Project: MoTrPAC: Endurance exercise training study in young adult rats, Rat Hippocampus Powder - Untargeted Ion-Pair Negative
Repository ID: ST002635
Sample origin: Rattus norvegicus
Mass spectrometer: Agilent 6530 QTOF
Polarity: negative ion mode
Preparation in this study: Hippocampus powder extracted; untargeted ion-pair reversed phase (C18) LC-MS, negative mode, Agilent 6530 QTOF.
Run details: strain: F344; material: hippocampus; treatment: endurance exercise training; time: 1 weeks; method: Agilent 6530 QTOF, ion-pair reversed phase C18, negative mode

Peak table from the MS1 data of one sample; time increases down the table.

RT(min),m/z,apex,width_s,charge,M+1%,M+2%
7.87,627.066,1.7e3,7,-,-,-
7.87,1052.999,1.7e3,4,-,-,-
7.87,706.991,1.6e3,6,-,-,-
7.87,511.037,1.5e3,7,-,-,-
7.87,1121.053,1.5e3,7,1,71,51
7.87,865.070,1.5e3,7,-,-,-
7.87,745.032,1.3e3,5,-,-,-
7.87,713.010,1.1e3,5,-,-,-
7.87,907.095,1.1e3,5,-,-,-
7.87,883.003,1.0e3,4,-,-,-
7.87,703.007,9.7e2,7,-,-,-
7.87,1189.098,9.6e2,7,-,-,-
7.87,575.027,9.5e2,6,-,-,-
7.87,1137.018,9.4e2,7,-,-,-
7.87,1049.030,9.3e2,7,-,-,-
7.89,691.027,3.7e3,7,-,-,-
7.89,1163.078,2.5e3,6,1,66,-
7.89,405.031,2.3e3,6,-,-,-
7.89,685.011,2.1e3,9,-,-,-
7.89,1100.043,2.1e3,6,1,43,-
7.89,1113.036,1.3e3,4,-,-,-
7.89,606.987,1.3e3,6,-,-,-
7.89,630.107,1.1e3,4,-,-,-
7.89,770.990,9.4e2,4,-,-,-
7.91,420.999,3.5e3,7,-,-,-
7.91,983.994,3.2e3,12,-,-,-
7.91,503.000,1.9e3,7,-,-,-
7.91,789.004,1.7e3,6,-,-,-
7.91,423.967,1.6e3,5,-,-,-
7.91,946.008,1.4e3,7,-,-,-
7.91,1036.032,1.3e3,7,1,104,-
7.91,492.985,1.3e3,6,-,-,-
7.91,967.020,1.2e3,7,1,73,-
7.91,748.006,1.1e3,7,-,-,-
7.91,442.988,1.0e3,9,-,-,-
7.91,724.995,1.0e3,8,-,-,-
7.92,509.016,1.5e3,7,-,-,-
7.92,768.970,1.1e3,6,-,-,-
7.92,505.975,1.0e3,5,-,-,-
7.92,511.989,9.7e2,5,-,-,-
